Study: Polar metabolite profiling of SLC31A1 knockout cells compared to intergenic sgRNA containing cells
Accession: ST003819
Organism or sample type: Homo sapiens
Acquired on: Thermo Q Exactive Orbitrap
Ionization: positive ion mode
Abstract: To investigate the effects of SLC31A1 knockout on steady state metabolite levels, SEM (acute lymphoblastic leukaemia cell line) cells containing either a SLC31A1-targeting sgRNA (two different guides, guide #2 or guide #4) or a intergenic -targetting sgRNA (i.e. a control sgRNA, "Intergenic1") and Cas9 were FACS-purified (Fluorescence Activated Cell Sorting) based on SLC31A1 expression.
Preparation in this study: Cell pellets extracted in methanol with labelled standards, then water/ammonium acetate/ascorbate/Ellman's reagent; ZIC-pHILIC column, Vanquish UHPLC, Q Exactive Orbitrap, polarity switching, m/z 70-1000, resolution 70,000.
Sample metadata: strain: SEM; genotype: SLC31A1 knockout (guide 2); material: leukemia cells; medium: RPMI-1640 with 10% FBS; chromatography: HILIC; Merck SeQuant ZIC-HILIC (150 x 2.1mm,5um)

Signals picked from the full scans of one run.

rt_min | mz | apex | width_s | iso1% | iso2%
1.70 | 84.396 | 3.1e5 | 9 | - | -
1.70 | 89.840 | 2.8e5 | 17 | - | -
1.71 | 772.618 | 1.0e6 | 22 | 51 | -
1.71 | 793.591 | 9.5e5 | 18 | - | -
1.71 | 675.541 | 9.4e5 | 19 | 55 | -
1.71 | 745.592 | 9.1e5 | 17 | - | -
1.71 | 502.040 | 7.5e5 | 11 | - | -
1.71 | 742.536 | 6.7e5 | 17 | 58 | -
1.71 | 717.588 | 6.1e5 | 23 | - | -
1.71 | 243.183 | 5.2e5 | 14 | - | -
1.71 | 824.612 | 5.2e5 | 22 | - | -
1.71 | 842.658 | 4.4e5 | 16 | - | -
1.71 | 972.731 | 4.1e5 | 7 | - | -
1.71 | 177.091 | 4.0e5 | 24 | - | -
1.71 | 86.951 | 3.7e5 | 5 | - | -
1.71 | 841.646 | 3.2e5 | 18 | - | -
1.71 | 678.470 | 3.0e5 | 11 | - | -
1.73 | 329.004 | 1.1e6 | 16 | - | -
1.73 | 425.010 | 1.1e6 | 9 | - | -
1.73 | 731.604 | 8.2e5 | 22 | - | -
1.73 | 708.542 | 7.5e5 | 16 | - | -
1.73 | 438.971 | 7.5e5 | 11 | - | -
1.73 | 304.235 | 6.8e5 | 18 | - | -
1.73 | 776.607 | 6.5e5 | 20 | - | -
1.73 | 802.627 | 6.4e5 | 23 | - | -
1.73 | 664.526 | 5.1e5 | 20 | - | -
1.73 | 787.663 | 4.9e5 | 32 | - | -
1.73 | 721.555 | 4.7e5 | 22 | - | -
1.73 | 456.982 | 4.7e5 | 8 | - | -
1.73 | 251.000 | 4.4e5 | 15 | - | -
1.73 | 733.589 | 4.0e5 | 19 | - | -
1.73 | 131.086 | 3.6e5 | 21 | - | -
1.73 | 82.951 | 3.6e5 | 9 | - | -
1.73 | 676.452 | 3.1e5 | 17 | - | -
1.75 | 736.574 | 1.1e6 | 20 | - | -
1.75 | 281.174 | 1.0e6 | 21 | 27 | -
1.75 | 866.037 | 9.0e5 | 9 | 53 | -
1.75 | 811.665 | 6.4e5 | 23 | 51 | -
1.75 | 107.085 | 6.2e5 | 19 | - | -
1.75 | 721.590 | 6.1e5 | 19 | - | -
1.75 | 163.020 | 5.8e5 | 21 | - | -
1.75 | 525.374 | 5.7e5 | 14 | - | -
1.75 | 702.562 | 5.6e5 | 21 | - | -
1.75 | 801.617 | 5.5e5 | 24 | - | -
1.75 | 275.112 | 5.3e5 | 14 | - | -
1.75 | 726.536 | 4.6e5 | 18 | - | -
1.75 | 338.268 | 4.5e5 | 19 | - | -
1.75 | 148.052 | 3.6e5 | 21 | - | -
1.75 | 728.556 | 3.5e5 | 16 | - | -
1.77 | 327.008 | 1.1e6 | 18 | - | -
1.77 | 215.143 | 9.5e5 | 18 | - | -
1.77 | 378.968 | 8.9e5 | 10 | - | -
1.77 | 150.069 | 6.7e5 | 14 | - | -
1.77 | 730.571 | 6.6e5 | 20 | 52 | -
1.77 | 870.992 | 6.4e5 | 7 | - | -
1.77 | 785.649 | 6.4e5 | 10 | - | -
1.77 | 295.226 | 6.2e5 | 16 | - | -
1.77 | 359.148 | 5.1e5 | 24 | - | -
1.77 | 109.101 | 5.1e5 | 32 | - | -
1.77 | 377.178 | 3.6e5 | 14 | - | -
1.77 | 78.285 | 3.2e5 | 14 | - | -
1.77 | 295.190 | 3.2e5 | 7 | - | -
1.77 | 277.200 | 3.0e5 | 8 | - | -
1.77 | 83.036 | 2.3e5 | 8 | - | -
1.79 | 235.169 | 9.4e5 | 25 | - | -
1.79 | 249.185 | 7.0e5 | 20 | - | -
1.79 | 318.130 | 7.0e5 | 15 | - | -
1.79 | 530.287 | 6.8e5 | 18 | - | -
1.79 | 335.221 | 6.2e5 | 20 | - | -
1.79 | 209.117 | 6.1e5 | 9 | - | -
1.79 | 764.602 | 6.0e5 | 29 | - | -
1.79 | 815.694 | 5.6e5 | 39 | - | -
1.79 | 345.205 | 5.0e5 | 17 | - | -
1.79 | 299.161 | 4.6e5 | 16 | - | -
1.79 | 293.195 | 4.3e5 | 9 | - | -
1.79 | 78.779 | 4.0e5 | 16 | - | -
1.79 | 297.242 | 3.2e5 | 16 | - | -
1.79 | 332.309 | 3.1e5 | 13 | - | -
1.79 | 132.081 | 3.1e5 | 14 | - | -
1.79 | 76.030 | 2.8e5 | 13 | - | -
1.81 | 263.164 | 1.1e6 | 15 | - | -
1.81 | 149.042 | 8.5e5 | 8 | - | -
1.81 | 149.072 | 7.6e5 | 11 | - | -
1.81 | 316.211 | 7.4e5 | 11 | - | -
1.81 | 106.013 | 6.9e5 | 11 | - | -
1.81 | 522.355 | 6.8e5 | 21 | - | -
1.81 | 315.272 | 5.4e5 | 17 | - | -
1.81 | 424.026 | 5.2e5 | 9 | - | -
1.81 | 551.974 | 4.3e5 | 14 | - | -
1.81 | 337.237 | 4.2e5 | 13 | - | -
1.81 | 123.117 | 4.2e5 | 21 | - | -
1.81 | 307.226 | 4.1e5 | 17 | - | -
1.81 | 306.251 | 4.1e5 | 14 | - | -
1.81 | 135.117 | 4.0e5 | 17 | - | -
1.81 | 84.284 | 4.0e5 | 10 | - | -
1.81 | 133.101 | 4.0e5 | 25 | - | -
1.81 | 777.558 | 4.0e5 | 29 | - | -
1.81 | 237.185 | 3.9e5 | 15 | - | -
1.81 | 98.984 | 3.6e5 | 21 | - | -
1.81 | 308.122 | 3.4e5 | 10 | - | -
